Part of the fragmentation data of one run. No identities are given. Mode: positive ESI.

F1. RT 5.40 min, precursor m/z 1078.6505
large (>50%): 133.086 177.112
medium (10-50%): 89.060 124.081 146.094 87.044 221.138 102.068 155.099 175.096 131.070
small (<10%): 168.107 117.091 199.125

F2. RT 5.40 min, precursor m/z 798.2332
large (>50%): 133.086 89.060
medium (10-50%): 177.112 124.081 102.068 146.093 87.044 155.099 80.055
small (<10%): 221.138 73.029 168.107 131.070 175.095

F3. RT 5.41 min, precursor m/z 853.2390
large (>50%): 133.082 89.057
medium (10-50%): 177.107 124.077 102.065 146.089 155.094 87.042 221.131
small (<10%): 80.053 131.066 168.102 73.027 175.091

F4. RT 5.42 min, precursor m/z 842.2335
large (>50%): 133.082 89.057
medium (10-50%): 177.107 124.077 102.065 146.089 155.094 87.042 221.131
small (<10%): 80.053 73.027 168.102 131.066 175.091

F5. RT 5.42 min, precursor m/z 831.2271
large (>50%): 133.082 89.057
medium (10-50%): 177.106 124.077 102.064 146.089 155.094 87.042 221.131
small (<10%): 80.053 73.027 168.102 131.066 117.088

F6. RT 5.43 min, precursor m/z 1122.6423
large (>50%): 133.082 177.107
medium (10-50%): 89.057 124.077 146.089 221.131 102.064 87.042 155.094 175.091 131.066 117.087
small (<10%): 168.101 199.119

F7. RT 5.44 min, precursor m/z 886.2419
large (>50%): 133.079 177.103 89.056
medium (10-50%): 124.075 102.063 146.087 155.091 87.040 221.128
small (<10%): 168.098 175.088 131.064 80.051 117.085

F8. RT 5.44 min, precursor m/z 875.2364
large (>50%): 133.079
medium (10-50%): 89.056 177.103 124.075 102.063 146.087 87.040 155.091 221.127
small (<10%): 131.064 168.099 80.051 117.085 175.088

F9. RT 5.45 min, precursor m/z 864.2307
large (>50%): 133.079 89.056
medium (10-50%): 177.103 124.075 102.063 146.087 155.091 87.040 221.127
small (<10%): 168.099 80.051 131.064 117.085 73.025

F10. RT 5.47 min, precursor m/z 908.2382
large (>50%): 133.077 177.100
medium (10-50%): 89.054 124.072 102.061 146.084 155.089 87.039 221.123
small (<10%): 168.096 131.062 117.083 175.085 199.112

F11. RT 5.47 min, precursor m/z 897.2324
large (>50%): 133.077
medium (10-50%): 89.054 177.100 124.072 102.061 146.084 155.089 87.039 221.124
small (<10%): 168.096 80.050 117.083 175.085 131.062

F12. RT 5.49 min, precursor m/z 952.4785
large (>50%): 133.072 177.094
medium (10-50%): 89.051 124.068 146.079 102.057 87.036 155.083 221.116
small (<10%): 131.057 168.090 117.079 175.078 80.047

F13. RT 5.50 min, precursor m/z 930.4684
large (>50%): 133.072
medium (10-50%): 89.051 177.094 124.068 102.057 146.079 87.036 155.083 221.116
small (<10%): 168.090 131.057 117.079 175.079 80.047

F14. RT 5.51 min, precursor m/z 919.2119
large (>50%): 133.072 89.051
medium (10-50%): 177.094 124.068 146.079 102.058 155.083 87.035 221.116
small (<10%): 131.057 168.090 117.079 175.078 80.047

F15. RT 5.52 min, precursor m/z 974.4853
large (>50%): 133.072 177.093
medium (10-50%): 89.051 124.067 146.078 102.057 87.035 221.115 155.082
small (<10%): 117.079 131.056 168.089 175.078 134.075

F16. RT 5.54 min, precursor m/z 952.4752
large (>50%): 133.072
medium (10-50%): 177.093 89.050 124.067 102.057 146.078 87.035 221.115 155.082
small (<10%): 168.089 131.056 117.079 175.077 134.075

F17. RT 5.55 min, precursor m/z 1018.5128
large (>50%): 133.073 89.051 177.094
medium (10-50%): 124.068 146.079 102.058 87.036 221.116 155.084 117.079 168.090 175.079
small (<10%): 131.057 134.076

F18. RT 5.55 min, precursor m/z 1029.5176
large (>50%): 133.073 177.094
medium (10-50%): 89.051 124.068 146.079 102.058 221.116 87.036 155.083
small (<10%): 131.057 175.079 117.079 168.090 134.076

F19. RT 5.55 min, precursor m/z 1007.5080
large (>50%): 133.073 177.094 89.051
medium (10-50%): 124.068 146.079 102.058 221.116 87.036 175.079 155.083 168.090 131.057
small (<10%): 117.079 134.075

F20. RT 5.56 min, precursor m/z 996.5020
large (>50%): 133.072 177.094
medium (10-50%): 89.051 124.068 146.079 221.116 102.058 87.036 155.083 168.090
small (<10%): 175.078 131.057 117.079 144.062

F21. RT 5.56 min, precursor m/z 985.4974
large (>50%): 133.072 177.094
medium (10-50%): 89.051 124.068 146.079 102.058 221.116 87.036 155.083
small (<10%): 175.079 131.057 117.079 166.074 144.062

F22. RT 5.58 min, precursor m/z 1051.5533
large (>50%): 133.076 177.098
medium (10-50%): 89.053 124.071 146.083 221.121 87.038 102.060 166.077 131.060 117.082
small (<10%): 144.066 175.083 168.094

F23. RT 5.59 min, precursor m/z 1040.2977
large (>50%): 133.076 177.098 89.053
medium (10-50%): 124.071 146.082 221.121 102.060 87.038 166.077 144.066 155.088
small (<10%): 117.083 131.060 168.094

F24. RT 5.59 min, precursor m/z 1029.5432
large (>50%): 133.076 177.098
medium (10-50%): 89.053 124.071 146.083 221.121 144.066 166.077 87.038 102.060 188.089
small (<10%): 168.094 131.060 117.082

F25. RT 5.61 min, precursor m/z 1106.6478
large (>50%): 133.084 177.110
medium (10-50%): 89.059 221.136 166.088 144.075 188.101 146.092 87.044 102.067 124.079 117.090
small (<10%): 175.094 210.114

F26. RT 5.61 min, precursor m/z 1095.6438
large (>50%): 133.084 177.110
medium (10-50%): 89.059 144.075 166.087 221.135 124.079 188.101 146.092 87.043 102.066
small (<10%): 117.089 175.094 131.068

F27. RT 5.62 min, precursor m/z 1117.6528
large (>50%): 133.084 177.110 89.059
medium (10-50%): 166.088 188.101 144.075 221.136 146.092 210.114 87.044 102.067 175.094 124.079 117.090

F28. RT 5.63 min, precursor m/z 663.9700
large (>50%): 133.086 89.060
medium (10-50%): 177.112 124.081 102.068 146.093 73.029 87.044 80.055 144.076
small (<10%): 155.099 221.138 166.090 168.107

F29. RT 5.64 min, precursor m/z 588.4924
large (>50%): 133.086 89.060
medium (10-50%): 299.139 102.068 177.112 124.080 73.029 146.093 87.044 80.055 144.076 300.142
small (<10%): 221.138 166.089

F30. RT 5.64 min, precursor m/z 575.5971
large (>50%): 133.086 89.060
medium (10-50%): 102.067 177.112 124.080 73.029 146.094 80.055 87.044 144.076
small (<10%): 166.090 221.139 168.106 155.098

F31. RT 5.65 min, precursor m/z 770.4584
large (>50%): 133.086 89.060 177.112
medium (10-50%): 124.081 166.090 102.068 144.077 146.094 87.044 221.137 188.104 73.029 80.056 232.130

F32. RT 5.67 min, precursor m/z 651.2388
large (>50%): 133.086 89.060 177.112
medium (10-50%): 124.081 102.068 144.077 146.093 166.090 87.044 73.029 221.138 80.055
small (<10%): 188.103 155.099

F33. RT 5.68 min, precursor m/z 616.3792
large (>50%): 133.088 89.061
medium (10-50%): 177.115 124.082 102.069 73.030 146.096 87.046 144.079 80.056 221.141 166.092
small (<10%): 188.105 131.071

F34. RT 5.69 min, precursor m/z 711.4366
large (>50%): 133.088 89.061 177.115
medium (10-50%): 124.082 102.069 166.093 146.096 144.079 188.106 87.046 73.030 155.101 221.140 80.056

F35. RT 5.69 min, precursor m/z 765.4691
large (>50%): 133.088 89.061 177.115
medium (10-50%): 102.069 124.083 144.079 166.092 146.096 221.141 87.045 80.056 188.105 210.119 168.109

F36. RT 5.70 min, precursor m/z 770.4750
large (>50%): 133.088 89.062 177.115
medium (10-50%): 124.083 102.069 144.079 146.096 166.092 188.106 155.102 80.056 131.072 221.142 87.045

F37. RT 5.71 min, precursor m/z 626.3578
large (>50%): 133.082 89.058
medium (10-50%): 177.107 124.077 102.065 146.090 144.073 73.027 87.042 166.085 80.053 623.015 221.132
small (<10%): 188.098

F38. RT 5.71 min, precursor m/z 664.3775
large (>50%): 133.082 89.058
medium (10-50%): 177.107 124.077 102.065 144.073 146.090 166.085 87.042 221.132 73.027 80.053
small (<10%): 131.065 155.095

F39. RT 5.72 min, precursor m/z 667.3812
large (>50%): 133.083 89.058
medium (10-50%): 177.108 124.077 102.065 146.090 87.042 144.073 73.027 166.085 188.098
small (<10%): 80.053 221.132 155.094

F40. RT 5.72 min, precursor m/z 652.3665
large (>50%): 133.083 89.058 177.107
medium (10-50%): 102.065 124.077 144.073 166.085 146.090 221.132 188.098 87.042 73.027 210.110
small (<10%): 80.053

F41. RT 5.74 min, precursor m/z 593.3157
large (>50%): 133.080 89.056
medium (10-50%): 177.104 124.075 180.093 102.063 73.026 146.087 303.155 87.041 144.070 80.051 166.082
small (<10%): 221.128

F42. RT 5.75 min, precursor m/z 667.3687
large (>50%): 133.080 89.056 177.104
medium (10-50%): 124.075 102.063 146.087 144.070 166.082 73.026 87.041 80.051 221.127 155.091
small (<10%): 188.095

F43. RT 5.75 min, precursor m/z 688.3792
large (>50%): 133.080 89.056 177.103
medium (10-50%): 124.075 102.063 144.070 166.082 146.087 188.094 221.127 87.041 210.107 232.119 73.025

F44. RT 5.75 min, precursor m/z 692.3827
large (>50%): 133.080 177.104 89.056
medium (10-50%): 144.070 124.075 166.082 102.063 146.087 221.127 188.094 87.040 73.026 210.105 232.118

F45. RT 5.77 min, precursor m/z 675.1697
large (>50%): 133.083 89.058
medium (10-50%): 177.108 124.078 102.066 146.091 73.027 87.043 80.053 144.074 166.086 155.096
small (<10%): 221.134 168.103

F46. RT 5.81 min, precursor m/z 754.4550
large (>50%): 133.086 89.060 177.112
medium (10-50%): 124.081 102.068 146.094 144.077 166.090 221.139 87.045 188.103 168.107 73.029 80.055

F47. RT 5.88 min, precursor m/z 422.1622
large (>50%): 263.076
medium (10-50%): 281.086 309.081 264.079 291.070
small (<10%): 422.162 290.153 130.064 310.084 123.079 206.078 282.090 131.065 235.080

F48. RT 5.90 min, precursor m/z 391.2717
large (>50%): 355.252 309.248 327.258 337.242 215.172 147.112 161.128
medium (10-50%): 213.158 201.157 199.142 159.113 133.097 173.126 145.097

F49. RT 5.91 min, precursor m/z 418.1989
large (>50%): 289.147 130.061
medium (10-50%): 301.145 229.126 131.065 290.151 165.086 263.073 415.266
small (<10%): 161.125 152.065 95.083 159.111 302.150

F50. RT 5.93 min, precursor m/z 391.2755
large (>50%): 355.255 327.261 309.251 161.129 147.113 215.175
medium (10-50%): 337.245 199.143 201.159 159.113 145.098 213.159 133.098 107.084

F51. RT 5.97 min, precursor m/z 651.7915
large (>50%): 133.085 89.059 124.080
medium (10-50%): 177.110 102.067 146.092 73.029 80.054 87.044 166.088 144.076 221.136
small (<10%): 155.097 168.106

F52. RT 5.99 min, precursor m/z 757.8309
large (>50%): 133.085 89.059 177.110
medium (10-50%): 124.079 102.067 146.092 73.028 87.043 166.089 80.054 144.076 221.136 168.105
small (<10%): 155.098

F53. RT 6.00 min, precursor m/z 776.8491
large (>50%): 133.085 89.059 177.110
medium (10-50%): 124.080 102.067 146.093 87.044 80.054 144.076 166.088 221.136 73.028 168.105 155.098

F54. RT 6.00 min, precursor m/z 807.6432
large (>50%): 133.085 177.110
medium (10-50%): 89.059 124.079 102.067 146.093 144.075 166.088 221.136 73.028 168.105 87.044 188.101 80.054

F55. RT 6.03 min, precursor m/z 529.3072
large (>50%): 133.082 89.058 102.065
medium (10-50%): 124.077 73.026 80.053 146.090 177.108 155.095 87.041 237.104 137.057 131.066
small (<10%): 267.113

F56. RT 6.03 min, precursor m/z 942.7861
large (>50%): 133.082 177.107 89.058
medium (10-50%): 124.078 146.090 102.065 166.085 87.042 221.132 144.073 168.103 188.099 117.088
small (<10%): 175.092

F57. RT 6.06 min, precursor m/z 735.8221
large (>50%): 133.082 89.058 177.107
medium (10-50%): 124.077 102.065 146.090 73.027 87.042 80.053 166.085 144.073
small (<10%): 168.102 221.132 155.095

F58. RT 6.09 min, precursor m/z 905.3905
large (>50%): 133.084 615.226 89.059 177.111
medium (10-50%): 124.080 102.067 146.092 616.233 87.044 168.103 166.089 221.136 144.076 188.100

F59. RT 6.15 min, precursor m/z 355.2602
large (>50%): 145.101 309.255
medium (10-50%): 149.131 161.131 199.146 133.099 215.177 121.100 147.115 119.084 95.085 159.116 201.164 355.262

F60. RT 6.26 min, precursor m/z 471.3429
large (>50%): 201.162 205.157 187.147
medium (10-50%): 189.161 147.117 165.090 159.114 203.177 175.147 161.132 177.163 145.101 121.100 173.132

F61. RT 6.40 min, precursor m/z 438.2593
large (>50%): 299.256
medium (10-50%): 149.058 123.078 300.262 357.276 399.072 95.085 267.117 297.242 105.033 149.129 109.099 119.086 209.075

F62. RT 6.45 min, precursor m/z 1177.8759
large (>50%): 357.277
medium (10-50%): 358.280 375.287 785.587
small (<10%): 339.266 786.590 376.290 359.283 373.271 767.576

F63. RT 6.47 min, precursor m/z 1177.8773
large (>50%): 357.277
medium (10-50%): 358.281 375.287 785.585
small (<10%): 339.266 786.586 359.283 373.273 376.290 340.269 767.578 787.587

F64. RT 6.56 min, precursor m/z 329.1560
large (>50%): 149.059
medium (10-50%): 105.034 123.080 183.060 157.017 95.084 107.086 109.099
small (<10%): 109.067 255.119 91.055 197.079 137.095 329.154

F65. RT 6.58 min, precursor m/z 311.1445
large (>50%): 149.059
medium (10-50%): 105.033 123.080 91.054 309.158 109.066 253.136 95.086 165.090 97.069 235.130 309.128
small (<10%): 161.096 151.108

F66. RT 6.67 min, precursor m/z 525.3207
large (>50%): 165.090 245.046
medium (10-50%): 123.041 195.099 251.122 123.079 246.053 267.117 209.077 181.084 137.058
small (<10%): 166.093 139.006 237.107

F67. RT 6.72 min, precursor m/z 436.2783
large (>50%): 165.091
medium (10-50%): 264.267 282.278 149.095 209.077 169.088 299.252 123.081 433.298 95.088 135.115 187.150 436.274 137.098

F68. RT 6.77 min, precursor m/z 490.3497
large (>50%): 490.349
medium (10-50%): 85.028 145.051 144.102 107.085
small (<10%): 119.085 109.102 165.090 159.114 123.039 147.117 123.080 93.068 193.080

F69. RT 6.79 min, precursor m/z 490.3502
large (>50%): 490.350 85.029
medium (10-50%): 144.102 145.050 133.101
small (<10%): 123.080 209.076 121.102 95.085 165.090 147.118 79.054 197.078 135.114

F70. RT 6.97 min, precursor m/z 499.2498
large (>50%): 184.072
medium (10-50%): 123.041 181.084 123.079 195.100 165.090 235.128 97.065 209.077 104.107 223.093 253.140 113.059 151.075

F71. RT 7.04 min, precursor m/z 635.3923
large (>50%): 635.394
medium (10-50%): 133.086 89.060
small (<10%): 209.078 197.076 577.394 237.109 177.112 311.147 255.121 329.158 295.154 365.145 137.059

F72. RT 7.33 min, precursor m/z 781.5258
large (>50%): 781.525
small (<10%): 181.083 211.094 133.087 237.109 779.411 197.076 209.078 123.043 177.112 195.098 365.145 99.044 385.180

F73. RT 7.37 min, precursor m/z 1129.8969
large (>50%): 359.293
medium (10-50%): 360.297 341.283
small (<10%): 323.273 342.286 361.301 195.137 149.132 249.184 263.200 209.153 177.163 169.122 223.168

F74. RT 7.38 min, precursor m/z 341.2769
large (>50%): 323.271 163.075 159.116 105.033
medium (10-50%): 213.166 121.101 145.101 123.081 109.101 107.086 135.116 227.178 161.130 173.132

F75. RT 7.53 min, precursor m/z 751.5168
large (>50%): 751.515
small (<10%): 357.278 749.492 359.293 209.079 133.085 195.100 181.083 237.110 255.118 123.042 197.079 123.079 397.183

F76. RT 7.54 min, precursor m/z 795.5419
large (>50%): 795.542
small (<10%): 123.042 137.058 793.525 197.076 133.086 237.108 181.081 211.094 177.112 123.080 139.074 223.093 195.098

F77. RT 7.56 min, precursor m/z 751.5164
large (>50%): 751.514
small (<10%): 123.043 197.078 749.495 359.291 251.125 749.444 137.057 179.105 255.121 357.274 133.087 181.084 209.078

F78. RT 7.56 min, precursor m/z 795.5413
large (>50%): 795.542
small (<10%): 123.040 793.528 181.083 133.085 177.111 137.057 255.118 267.120 237.110 211.094 323.145 403.186 459.225

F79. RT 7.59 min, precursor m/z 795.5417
large (>50%): 795.542
small (<10%): 123.040 133.086 197.078 237.110 137.057 793.530 195.098 181.087

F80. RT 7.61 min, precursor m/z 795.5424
large (>50%): 795.542
small (<10%): 133.085 123.043 793.534 255.119

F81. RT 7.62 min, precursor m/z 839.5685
large (>50%): 839.568
small (<10%): 123.042 177.110 237.110 133.085 181.082 836.616 89.061

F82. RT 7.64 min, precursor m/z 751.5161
large (>50%): 751.516

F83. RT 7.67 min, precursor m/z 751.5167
large (>50%): 751.516
small (<10%): 133.086

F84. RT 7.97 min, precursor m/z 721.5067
large (>50%): 721.508
small (<10%): 123.043 197.079 329.156 89.060 209.077 123.080 255.119 211.092 133.085 181.084 295.150 237.108 195.099

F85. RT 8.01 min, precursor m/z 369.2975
large (>50%): 369.296
medium (10-50%): 209.078
small (<10%): 367.176 123.042 123.081 237.110 179.106 165.053 324.326 111.081 223.092 153.091 121.062 367.213

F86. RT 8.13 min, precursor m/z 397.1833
large (>50%): 209.080 137.058
medium (10-50%): 109.101 223.097 397.186 191.069 267.120 123.043 165.050 123.081 97.067 149.095 207.098 395.161

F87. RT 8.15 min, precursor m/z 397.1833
large (>50%): 209.077 123.080 123.041
medium (10-50%): 267.121 139.074 191.069 223.093 137.095 179.106 123.117 237.111 177.090 255.117 135.083

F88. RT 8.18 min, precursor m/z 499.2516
large (>50%): 123.042 123.082 237.110 209.079 177.089 181.085 195.100 497.325 255.120 197.079 139.076 223.095 497.270 179.069

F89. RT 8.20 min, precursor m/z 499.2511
large (>50%): 181.083 123.042 237.110 123.080 197.079 183.063
medium (10-50%): 235.132 165.051 255.121 295.153 195.099 179.067 497.271 137.059

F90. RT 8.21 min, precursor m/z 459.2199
large (>50%): 457.350
medium (10-50%): 123.040 123.080
small (<10%): 255.120 181.086 137.058 165.092 183.065 139.074 209.077 97.065 179.068 237.110 179.106

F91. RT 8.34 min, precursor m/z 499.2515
large (>50%): 497.283 123.042 237.111 181.085 123.080
medium (10-50%): 197.078 267.122 295.153 223.096 137.058 255.120 179.105 193.085 499.246

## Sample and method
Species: Homo sapiens
Mass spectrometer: maXis
Preparation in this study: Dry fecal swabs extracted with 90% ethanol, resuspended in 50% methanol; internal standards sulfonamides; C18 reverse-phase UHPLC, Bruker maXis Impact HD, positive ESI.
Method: C18 RP-UHPLC, positive ESI, Bruker maXis Impact HD
Extract: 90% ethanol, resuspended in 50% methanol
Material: feces (swab extract)
Study: feeding study
Repository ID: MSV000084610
